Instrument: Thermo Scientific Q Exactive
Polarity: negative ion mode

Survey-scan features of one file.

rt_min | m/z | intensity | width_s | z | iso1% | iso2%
2.70 | 329.234 | 9.2e5 | 7 | - | - | -
2.70 | 261.135 | 9.0e5 | 7 | - | - | -
2.70 | 367.117 | 8.8e5 | 3 | - | - | -
2.70 | 247.119 | 8.7e5 | 3 | - | - | -
2.70 | 465.226 | 8.3e5 | 2 | - | - | -
2.70 | 437.159 | 7.9e5 | 3 | - | - | -
2.70 | 411.161 | 7.6e5 | 2 | - | - | -
2.70 | 155.108 | 7.6e5 | 5 | - | - | -
2.70 | 626.347 | 7.6e5 | 2 | - | - | -
2.70 | 405.168 | 7.3e5 | 2 | - | - | -
2.70 | 405.132 | 7.3e5 | 2 | - | - | -
2.70 | 291.065 | 7.3e5 | 2 | - | - | -
2.70 | 293.098 | 7.1e5 | 2 | - | - | -
2.70 | 409.182 | 6.9e5 | 2 | - | - | -
2.70 | 463.175 | 6.8e5 | 2 | - | - | -
2.70 | 419.147 | 6.7e5 | 2 | - | - | -
2.70 | 453.226 | 6.3e5 | 2 | - | - | -
2.70 | 275.150 | 6.0e5 | 4 | - | - | -
2.70 | 347.091 | 6.0e5 | 2 | - | - | -
2.70 | 291.083 | 5.4e5 | 2 | - | - | -
2.70 | 477.189 | 5.3e5 | 2 | - | - | -
2.70 | 315.218 | 1.5e6 | 4 | - | - | -
2.70 | 423.180 | 1.5e6 | 3 | - | - | -
2.70 | 301.202 | 1.5e6 | 7 | - | - | -
2.70 | 395.184 | 1.4e6 | 2 | - | - | -
2.70 | 293.117 | 1.4e6 | 2 | - | - | -
2.70 | 379.153 | 1.4e6 | 3 | - | - | -
2.70 | 261.098 | 1.3e6 | 6 | - | - | -
2.70 | 305.080 | 1.3e6 | 2 | - | - | -
2.70 | 321.148 | 1.2e6 | 2 | - | - | -
2.70 | 337.216 | 1.2e6 | 3 | - | - | -
2.70 | 395.148 | 1.2e6 | 2 | - | - | -
2.70 | 339.122 | 1.1e6 | 3 | - | - | -
2.70 | 465.190 | 1.1e6 | 2 | - | - | -
2.70 | 259.155 | 1.0e6 | 8 | - | - | -
2.70 | 397.163 | 1.0e6 | 2 | - | - | -
2.70 | 381.133 | 1.0e6 | 3 | - | - | -
2.70 | 307.132 | 1.0e6 | 2 | - | - | -
2.70 | 263.070 | 9.8e5 | 2 | - | - | -
2.70 | 319.096 | 9.7e5 | 2 | - | - | -
2.70 | 265.085 | 9.5e5 | 2 | - | - | -
2.70 | 273.171 | 9.4e5 | 10 | - | - | -
2.70 | 335.091 | 9.2e5 | 3 | - | - | -
2.70 | 449.195 | 8.9e5 | 2 | - | - | -
2.70 | 381.168 | 8.8e5 | 2 | - | - | -
2.70 | 435.179 | 8.7e5 | 2 | - | - | -
2.70 | 425.159 | 8.7e5 | 3 | - | - | -
2.70 | 281.116 | 8.6e5 | 3 | - | - | -
2.70 | 303.101 | 8.4e5 | 2 | - | - | -
2.70 | 578.346 | 8.2e5 | 3 | - | - | -
2.70 | 377.173 | 8.1e5 | 2 | - | - | -
2.70 | 423.143 | 7.9e5 | 3 | - | - | -
2.70 | 341.138 | 7.7e5 | 3 | - | - | -
2.70 | 375.121 | 7.7e5 | 2 | - | - | -
2.70 | 437.195 | 7.6e5 | 3 | - | - | -
2.70 | 335.163 | 7.6e5 | 2 | - | - | -
2.70 | 395.166 | 7.4e5 | 2 | - | - | -
2.70 | 297.111 | 7.3e5 | 3 | - | - | -
2.70 | 439.211 | 7.2e5 | 2 | - | - | -
2.70 | 323.163 | 7.2e5 | 2 | - | - | -
2.70 | 281.080 | 6.8e5 | 3 | - | - | -
2.70 | 337.124 | 6.6e5 | 2 | - | - | -
2.70 | 319.177 | 6.3e5 | 7 | - | - | -
2.70 | 391.117 | 6.2e5 | 3 | - | - | -
2.70 | 321.075 | 6.2e5 | 3 | - | - | -
2.70 | 453.190 | 5.9e5 | 2 | - | - | -
2.70 | 235.075 | 5.9e5 | 2 | - | - | -
2.70 | 309.075 | 5.7e5 | 3 | - | - | -
2.70 | 507.236 | 5.6e5 | 2 | - | - | -
2.70 | 435.143 | 5.4e5 | 2 | - | - | -
2.70 | 509.253 | 5.4e5 | 2 | - | - | -
2.70 | 353.014 | 5.3e5 | 1 | - | - | -
2.70 | 283.096 | 5.0e5 | 2 | - | - | -
2.70 | 265.049 | 4.6e5 | 2 | - | - | -
2.70 | 439.175 | 4.6e5 | 3 | - | - | -
2.71 | 159.066 | 1.4e6 | 6 | - | - | -
2.71 | 237.054 | 1.4e6 | 3 | - | - | -
2.71 | 379.117 | 1.1e6 | 4 | - | - | -
2.71 | 619.290 | 1.1e6 | 5 | - | - | -
2.71 | 279.064 | 9.0e5 | 3 | - | - | -
2.71 | 367.153 | 8.8e5 | 3 | - | - | -
2.71 | 411.180 | 8.7e5 | 3 | - | - | -
2.71 | 295.132 | 7.9e5 | 2 | - | - | -
2.71 | 281.097 | 7.2e5 | 2 | - | - | -
2.71 | 427.171 | 6.9e5 | 3 | - | - | -
2.71 | 297.092 | 6.7e5 | 2 | - | - | -
2.71 | 369.132 | 6.5e5 | 2 | - | - | -
2.71 | 355.153 | 6.2e5 | 2 | - | - | -
2.71 | 421.200 | 6.2e5 | 2 | - | - | -
2.71 | 481.222 | 6.0e5 | 3 | - | - | -
2.71 | 339.158 | 5.6e5 | 2 | - | - | -
2.71 | 237.090 | 5.4e5 | 3 | - | - | -
2.71 | 221.059 | 5.0e5 | 2 | - | - | -
2.71 | 325.087 | 4.8e5 | 4 | - | - | -
2.71 | 323.091 | 1.5e6 | 5 | - | - | -
2.71 | 257.176 | 1.3e6 | 5 | - | - | -
2.71 | 603.306 | 8.9e5 | 5 | - | - | -
2.71 | 481.313 | 6.8e5 | 6 | - | - | -
2.73 | 243.160 | 1.5e6 | 6 | - | - | -
2.73 | 556.318 | 9.3e5 | 5 | 1 | 34 | -
2.73 | 604.297 | 9.1e5 | 4 | - | - | -
2.73 | 476.279 | 4.5e5 | 4 | - | - | -
2.73 | 620.294 | 3.8e5 | 3 | - | - | -
2.73 | 71.014 | 1.2e6 | 9 | - | - | -
2.74 | 478.295 | 2.9e5 | 4 | - | - | -
2.74 | 375.276 | 2.2e5 | 8 | - | - | -
2.74 | 524.300 | 4.9e5 | 8 | - | - | -
2.74 | 159.030 | 3.0e5 | 29 | - | - | -
2.74 | 166.835 | 3.0e5 | 10 | - | - | -
2.74 | 178.051 | 2.2e5 | 4 | - | - | -
2.74 | 247.083 | 2.0e5 | 7 | - | - | -
2.74 | 297.099 | 1.9e5 | 26 | - | - | -
2.74 | 171.030 | 1.7e5 | 25 | - | - | -
2.75 | 216.981 | 1.8e5 | 6 | - | - | -
2.76 | 303.980 | 1.5e6 | 30 | - | - | -
2.76 | 354.986 | 1.2e6 | 29 | - | - | -
2.76 | 357.982 | 6.3e5 | 28 | - | - | -
2.76 | 135.895 | 5.0e5 | 9 | - | - | -
2.76 | 408.988 | 4.5e5 | 14 | - | - | -
2.76 | 384.484 | 3.4e5 | 16 | - | - | -
2.76 | 332.479 | 3.3e5 | 25 | - | - | -
2.76 | 127.017 | 2.5e5 | 16 | - | - | -
2.76 | 492.486 | 2.3e5 | 7 | - | - | -
2.76 | 438.485 | 2.0e5 | 14 | - | - | -
2.76 | 843.536 | 1.9e5 | 28 | - | - | -
2.76 | 137.892 | 1.7e5 | 7 | - | - | -
2.76 | 123.949 | 1.5e6 | 28 | - | - | -
2.76 | 462.990 | 1.2e6 | 29 | 1 | 37 | 72
2.76 | 409.987 | 9.3e5 | 29 | 1 | 39 | 47
2.76 | 299.986 | 8.5e5 | 30 | - | - | -
2.76 | 199.970 | 6.8e5 | 29 | - | - | -
2.76 | 515.993 | 4.3e5 | 29 | 1 | 48 | 105
2.76 | 123.902 | 3.8e5 | 39 | - | - | -
2.76 | 302.982 | 3.6e5 | 10 | - | - | -
2.76 | 466.984 | 3.4e5 | 29 | - | - | -
2.76 | 381.488 | 3.3e5 | 17 | - | - | -
2.76 | 110.917 | 3.3e5 | 13 | - | - | -
2.76 | 195.030 | 2.9e5 | 8 | - | - | -
2.76 | 405.992 | 2.0e5 | 9 | - | - | -
2.76 | 94.991 | 2.0e5 | 24 | - | - | -
2.76 | 498.325 | 1.8e5 | 11 | - | - | -
2.76 | 624.995 | 1.8e5 | 27 | - | - | -
2.76 | 595.498 | 1.8e5 | 27 | - | - | -
2.77 | 189.041 | 6.7e5 | 28 | - | - | -
2.77 | 331.480 | 6.4e5 | 28 | - | - | -
2.77 | 358.981 | 5.3e5 | 29 | - | - | -
2.77 | 127.944 | 5.3e5 | 28 | - | - | -
2.77 | 382.487 | 4.9e5 | 28 | - | - | -
2.77 | 488.493 | 3.3e5 | 15 | - | - | -
2.77 | 132.868 | 2.8e5 | 32 | - | - | -
2.77 | 132.900 | 2.4e5 | 6 | - | - | -
2.77 | 622.998 | 2.1e5 | 27 | - | - | -
2.77 | 356.984 | 1.3e6 | 29 | - | - | -
2.77 | 164.840 | 6.3e5 | 11 | - | - | -
2.77 | 407.990 | 6.2e5 | 28 | - | - | -
2.77 | 319.241 | 5.5e5 | 22 | - | - | -
2.77 | 490.490 | 4.3e5 | 16 | - | - | -
2.77 | 436.488 | 3.7e5 | 12 | - | - | -
2.77 | 353.988 | 3.5e5 | 29 | - | - | -
2.77 | 694.668 | 2.3e5 | 2 | - | - | -
2.77 | 321.238 | 1.8e5 | 17 | - | - | -
2.78 | 329.483 | 1.4e6 | 29 | - | - | -
2.78 | 250.977 | 1.0e6 | 29 | - | - | -
2.78 | 246.983 | 9.5e5 | 29 | - | - | -
2.78 | 74.940 | 9.4e5 | 30 | - | - | -
2.78 | 162.843 | 7.6e5 | 13 | - | - | -
2.78 | 99.926 | 4.3e5 | 6 | - | - | -
2.78 | 464.302 | 3.2e5 | 6 | - | - | -
2.78 | 276.480 | 2.8e5 | 16 | - | - | -
2.78 | 497.659 | 2.2e5 | 4 | - | - | -
2.78 | 116.929 | 2.0e5 | 7 | - | - | -
2.78 | 198.935 | 1.8e5 | 47 | - | - | -
2.78 | 355.985 | 9.2e5 | 29 | - | - | -
2.78 | 108.920 | 7.9e5 | 29 | - | - | -
2.78 | 327.486 | 5.7e5 | 27 | - | - | -
2.78 | 305.977 | 5.6e5 | 30 | - | - | -
2.78 | 91.967 | 5.5e5 | 29 | - | - | -
2.78 | 252.974 | 3.5e5 | 29 | - | - | -
2.78 | 146.967 | 2.7e5 | 27 | - | - | -
2.78 | 837.008 | 1.8e5 | 27 | - | - | -
2.79 | 106.923 | 7.7e5 | 29 | - | - | -
2.79 | 275.481 | 2.8e5 | 11 | - | - | -
2.79 | 291.210 | 2.7e5 | 22 | - | - | -
2.79 | 328.485 | 1.1e6 | 29 | - | - | -
2.79 | 489.491 | 4.0e5 | 15 | - | - | -
2.79 | 435.490 | 3.3e5 | 26 | - | - | -
2.79 | 623.997 | 2.6e5 | 15 | - | - | -
2.79 | 570.993 | 1.9e5 | 12 | - | - | -
2.80 | 330.482 | 1.1e6 | 28 | - | - | -
2.80 | 383.485 | 4.9e5 | 16 | - | - | -
2.80 | 491.488 | 2.9e5 | 26 | - | - | -
2.80 | 836.010 | 2.3e5 | 10 | - | - | -
2.80 | 568.995 | 1.8e5 | 7 | - | - | -
2.81 | 460.993 | 7.4e5 | 30 | - | - | -
2.81 | 461.991 | 4.7e5 | 27 | - | - | -
2.81 | 437.487 | 3.6e5 | 10 | - | - | -
2.81 | 352.989 | 3.4e5 | 28 | - | - | -
2.81 | 838.007 | 2.6e5 | 13 | - | - | -
2.81 | 458.996 | 2.2e5 | 27 | - | - | -
2.81 | 543.493 | 2.2e5 | 11 | - | - | -
2.81 | 327.234 | 2.0e5 | 21 | - | - | -
2.81 | 146.867 | 1.9e5 | 28 | - | - | -
2.82 | 596.496 | 2.5e5 | 26 | - | - | -
2.82 | 598.493 | 2.4e5 | 12 | 1 | 51 | -
2.82 | 513.996 | 2.1e5 | 27 | - | - | -
2.84 | 198.954 | 2.1e5 | 13 | - | - | -
2.85 | 208.935 | 5.2e5 | 15 | - | - | -
2.85 | 210.932 | 2.3e5 | 15 | - | - | -
2.86 | 118.970 | 2.2e5 | 50 | - | - | -
2.86 | 597.495 | 2.1e5 | 28 | - | - | -
2.87 | 96.922 | 6.1e5 | 53 | - | - | -
2.87 | 134.047 | 2.1e5 | 38 | - | - | -
2.87 | 175.025 | 1.9e5 | 15 | - | - | -
2.87 | 785.003 | 1.8e5 | 10 | - | - | -
2.93 | 75.009 | 8.5e5 | 63 | - | - | -
2.96 | 105.038 | 2.0e5 | 32 | - | - | -
2.97 | 121.031 | 2.0e5 | 26 | - | - | -
3.01 | 218.104 | 1.1e6 | 31 | - | - | -
3.01 | 598.494 | 1.8e5 | 13 | - | - | -
3.01 | 393.133 | 1.7e5 | 17 | - | - | -
3.02 | 289.093 | 2.2e5 | 18 | - | - | -
3.03 | 254.080 | 2.5e5 | 30 | - | - | -
3.03 | 257.067 | 1.8e5 | 20 | - | - | -
3.03 | 141.092 | 1.7e5 | 24 | - | - | -
3.04 | 138.020 | 2.8e5 | 59 | - | - | -
3.04 | 225.077 | 2.2e5 | 18 | - | - | -
3.05 | 131.071 | 3.0e5 | 32 | - | - | -
3.05 | 83.050 | 2.2e5 | 34 | - | - | -
3.05 | 227.056 | 1.8e5 | 18 | - | - | -
3.06 | 201.041 | 2.3e5 | 19 | - | - | -
3.07 | 137.024 | 1.7e5 | 35 | - | - | -
3.08 | 117.056 | 3.1e5 | 51 | - | - | -
3.08 | 159.086 | 2.1e5 | 22 | - | - | -
3.08 | 203.056 | 2.9e5 | 19 | - | - | -
3.09 | 499.656 | 2.1e5 | 9 | - | - | -
3.09 | 174.049 | 1.9e5 | 17 | - | - | -
3.09 | 347.136 | 1.7e5 | 21 | - | - | -
3.09 | 840.532 | 9.3e5 | 36 | - | - | -
3.09 | 817.536 | 8.1e5 | 35 | - | - | -
3.09 | 792.533 | 7.3e5 | 37 | 1 | 47 | 36
3.09 | 145.051 | 7.1e5 | 37 | - | - | -
3.09 | 885.550 | 4.5e5 | 22 | 1 | 64 | -
3.09 | 498.325 | 2.2e5 | 14 | - | - | -
3.10 | 248.998 | 1.8e5 | 30 | - | - | -
3.10 | 99.009 | 2.7e5 | 31 | - | - | -
3.11 | 110.976 | 2.7e5 | 20 | - | - | -
3.11 | 818.531 | 6.6e5 | 35 | 1 | 43 | -
3.11 | 219.088 | 3.5e5 | 30 | - | - | -
3.11 | 233.103 | 2.4e5 | 29 | - | - | -
3.11 | 311.127 | 2.1e5 | 16 | - | - | -
3.11 | 868.563 | 1.9e5 | 32 | 1 | 57 | -
3.12 | 101.024 | 9.5e5 | 46 | - | - | -
3.12 | 841.536 | 5.0e5 | 34 | 1 | 77 | -
3.12 | 153.056 | 1.7e5 | 24 | - | - | -
3.13 | 103.040 | 4.7e5 | 37 | - | - | -
3.13 | 158.082 | 3.4e5 | 25 | - | - | -
3.16 | 131.035 | 1.8e5 | 47 | - | - | -
3.16 | 844.566 | 6.2e5 | 40 | 1 | 53 | -
3.16 | 128.035 | 3.2e5 | 38 | - | - | -
3.16 | 277.130 | 2.6e5 | 27 | - | - | -
3.18 | 116.973 | 5.7e5 | 52 | - | - | -
3.18 | 846.563 | 2.6e5 | 40 | - | - | -
3.18 | 200.932 | 2.1e5 | 48 | - | - | -
3.24 | 122.033 | 2.3e5 | 59 | - | - | -
3.24 | 120.038 | 2.2e5 | 54 | - | - | -
3.24 | 865.580 | 1.9e5 | 26 | - | - | -
3.25 | 130.087 | 1.2e6 | 47 | - | - | -
3.26 | 99.009 | 1.9e5 | 1 | - | - | -
3.27 | 840.577 | 7.1e5 | 22 | 1 | 54 | 16
3.27 | 868.608 | 3.9e5 | 14 | 1 | 51 | -
3.27 | 864.577 | 3.8e5 | 25 | - | - | -
3.28 | 116.072 | 7.2e5 | 47 | - | - | -
3.28 | 179.038 | 4.0e5 | 51 | - | - | -
3.28 | 816.576 | 3.6e5 | 20 | - | - | -
3.28 | 99.009 | 2.0e5 | 14 | - | - | -
3.29 | 119.017 | 3.4e5 | 49 | - | - | -
3.34 | 95.025 | 2.0e5 | 23 | - | - | -
3.37 | 331.480 | 3.0e5 | 10 | - | - | -
3.37 | 328.485 | 5.3e5 | 9 | - | - | -
3.37 | 409.987 | 3.8e5 | 8 | - | - | -
3.37 | 91.967 | 2.2e5 | 11 | - | - | -
3.37 | 382.486 | 2.0e5 | 7 | - | - | -
3.38 | 330.482 | 4.8e5 | 9 | - | - | -
3.38 | 358.981 | 2.4e5 | 9 | - | - | -
3.38 | 461.991 | 1.9e5 | 8 | - | - | -
3.38 | 490.490 | 1.7e5 | 7 | - | - | -
3.39 | 329.483 | 5.9e5 | 9 | - | - | -
3.39 | 198.954 | 1.9e5 | 15 | - | - | -
3.39 | 355.985 | 4.6e5 | 9 | - | - | -
3.40 | 408.988 | 1.7e5 | 7 | - | - | -
3.40 | 357.982 | 2.9e5 | 7 | - | - | -
3.40 | 515.993 | 1.8e5 | 10 | - | - | -
3.41 | 327.486 | 2.5e5 | 9 | - | - | -
3.41 | 463.988 | 2.1e5 | 9 | - | - | -
3.41 | 411.984 | 2.0e5 | 9 | - | - | -
3.42 | 159.066 | 2.9e5 | 6 | - | - | -
3.50 | 108.902 | 2.4e5 | 75 | - | - | -
3.50 | 208.935 | 3.6e5 | 12 | - | - | -
3.50 | 330.919 | 2.0e5 | 13 | 1 | 27 | 44
3.51 | 110.899 | 1.7e5 | 74 | - | - | -
3.52 | 87.045 | 3.2e5 | 47 | - | - | -
3.56 | 94.981 | 2.8e5 | 12 | - | - | -
3.56 | 129.006 | 1.9e5 | 19 | - | - | -
3.57 | 157.999 | 1.7e5 | 10 | - | - | -
3.60 | 158.124 | 1.8e5 | 12 | - | - | -
3.62 | 418.326 | 7.5e5 | 14 | 1 | 15 | -
3.62 | 396.349 | 3.0e5 | 25 | - | - | -
3.62 | 186.104 | 2.1e5 | 33 | - | - | -
3.62 | 155.062 | 2.6e5 | 22 | - | - | -
3.64 | 106.041 | 6.1e5 | 1 | - | - | -
3.64 | 83.025 | 3.2e5 | 12 | - | - | -
3.65 | 327.233 | 3.5e5 | 12 | - | - | -
3.65 | 219.176 | 2.7e5 | 18 | - | - | -
3.65 | 130.066 | 2.3e5 | 22 | - | - | -
3.66 | 303.233 | 7.5e5 | 11 | - | - | -
3.67 | 135.045 | 4.0e5 | 32 | - | - | -
3.69 | 115.921 | 2.3e5 | 21 | - | - | -
3.69 | 339.200 | 6.7e5 | 24 | 1 | 24 | -
3.69 | 265.148 | 4.5e5 | 25 | - | - | -
3.71 | 337.312 | 1.9e5 | 13 | 1 | 25 | -
3.72 | 126.905 | 4.6e5 | 28 | - | - | -
3.74 | 311.169 | 1.2e6 | 23 | - | - | -
3.75 | 421.227 | 2.2e5 | 21 | - | - | -
3.75 | 117.983 | 2.0e5 | 21 | - | - | -
3.76 | 319.241 | 9.2e5 | 11 | 1 | 19 | -
3.76 | 116.929 | 4.2e5 | 24 | - | - | -
3.77 | 279.233 | 1.3e6 | 13 | 1 | 20 | -
3.77 | 325.185 | 1.0e6 | 24 | 1 | 22 | -
3.77 | 248.080 | 9.1e5 | 13 | - | - | -
3.77 | 372.304 | 3.7e5 | 21 | 1 | 25 | -
3.77 | 321.238 | 2.8e5 | 11 | 1 | 20 | -
3.77 | 368.247 | 1.9e5 | 17 | - | - | -
3.78 | 269.249 | 4.5e5 | 12 | 1 | 21 | -
3.78 | 282.252 | 3.6e5 | 12 | - | - | -
3.78 | 312.173 | 2.2e5 | 23 | - | - | -
3.78 | 100.946 | 1.8e5 | 7 | - | - | -
3.79 | 367.244 | 8.5e5 | 18 | - | - | -
3.79 | 323.091 | 3.6e5 | 18 | - | - | -
3.80 | 297.153 | 6.1e5 | 24 | - | - | -
3.80 | 291.210 | 4.5e5 | 12 | - | - | -
3.80 | 248.582 | 2.8e5 | 9 | - | - | -
3.82 | 257.240 | 1.8e5 | 12 | - | - | -
3.83 | 253.218 | 7.7e5 | 11 | 1 | 17 | -
3.83 | 118.001 | 2.2e5 | 28 | - | - | -
3.84 | 769.503 | 3.4e5 | 15 | - | - | -
3.84 | 315.254 | 1.8e5 | 11 | 1 | 22 | -
3.84 | 208.986 | 2.2e5 | 18 | - | - | -
3.87 | 241.218 | 6.7e5 | 10 | - | - | -
3.87 | 255.197 | 4.4e5 | 12 | 1 | 18 | -
3.88 | 169.007 | 1.8e5 | 27 | - | - | -
3.88 | 171.004 | 1.7e5 | 24 | - | - | -
3.89 | 227.202 | 9.9e5 | 10 | 1 | 17 | -
3.89 | 98.949 | 5.9e5 | 11 | - | - | -
3.91 | 331.480 | 2.3e5 | 19 | - | - | -
3.91 | 327.486 | 2.0e5 | 18 | - | - | -
3.92 | 329.153 | 5.2e5 | 9 | 1 | 20 | 31
3.92 | 224.008 | 2.0e5 | 24 | - | - | -
3.92 | 223.997 | 1.0e6 | 8 | 1 | 8 | 31
3.92 | 116.004 | 3.4e5 | 26 | - | - | -
3.92 | 224.981 | 2.4e5 | 15 | - | - | -
3.92 | 250.001 | 1.8e5 | 12 | - | - | -
3.93 | 171.030 | 2.5e5 | 15 | - | - | -
3.94 | 161.009 | 1.3e6 | 15 | - | - | -
3.94 | 199.171 | 9.5e5 | 8 | 1 | 12 | -
3.94 | 277.130 | 3.1e5 | 12 | - | - | -
3.94 | 297.244 | 2.7e5 | 11 | 1 | 20 | -
3.94 | 190.008 | 2.4e5 | 14 | - | - | -
3.94 | 294.180 | 2.2e5 | 11 | - | - | -
3.95 | 185.155 | 2.0e5 | 8 | - | - | -
3.97 | 299.078 | 3.6e5 | 10 | - | - | -
3.97 | 287.612 | 2.6e5 | 9 | 2 | 26 | -
3.98 | 269.213 | 5.3e5 | 8 | 1 | 20 | -
3.99 | 171.139 | 7.2e5 | 7 | - | - | -
4.00 | 297.099 | 3.3e5 | 6 | - | - | -
4.00 | 179.035 | 3.2e5 | 6 | - | - | -
4.01 | 189.041 | 4.3e5 | 12 | - | - | -
4.01 | 148.041 | 3.7e5 | 15 | - | - | -
4.01 | 201.041 | 3.4e5 | 8 | - | - | -
4.01 | 496.274 | 2.8e5 | 5 | - | - | -
4.01 | 245.067 | 2.6e5 | 22 | - | - | -
4.01 | 237.017 | 2.0e5 | 7 | - | - | -
4.02 | 177.041 | 6.8e5 | 8 | - | - | -
4.02 | 152.996 | 5.1e5 | 5 | - | - | -
4.02 | 149.061 | 3.6e5 | 5 | - | - | -
4.02 | 172.041 | 2.1e5 | 6 | - | - | -
4.02 | 301.093 | 1.9e5 | 13 | - | - | -
4.02 | 154.993 | 1.7e5 | 2 | - | - | -
4.03 | 123.045 | 1.2e6 | 5 | - | - | -
4.03 | 259.083 | 8.0e5 | 8 | - | - | -
4.03 | 229.072 | 7.4e5 | 5 | - | - | -
4.03 | 217.108 | 6.1e5 | 7 | - | - | -
4.03 | 113.061 | 6.1e5 | 8 | - | - | -
4.03 | 243.088 | 6.0e5 | 7 | - | - | -
4.03 | 285.099 | 5.0e5 | 5 | - | - | -
4.03 | 163.077 | 4.6e5 | 4 | - | - | -
4.03 | 299.114 | 4.6e5 | 6 | - | - | -
4.03 | 99.045 | 4.3e5 | 7 | - | - | -
4.03 | 271.228 | 4.1e5 | 4 | - | - | -
4.03 | 271.083 | 3.6e5 | 7 | - | - | -
4.03 | 146.025 | 3.5e5 | 31 | - | - | -
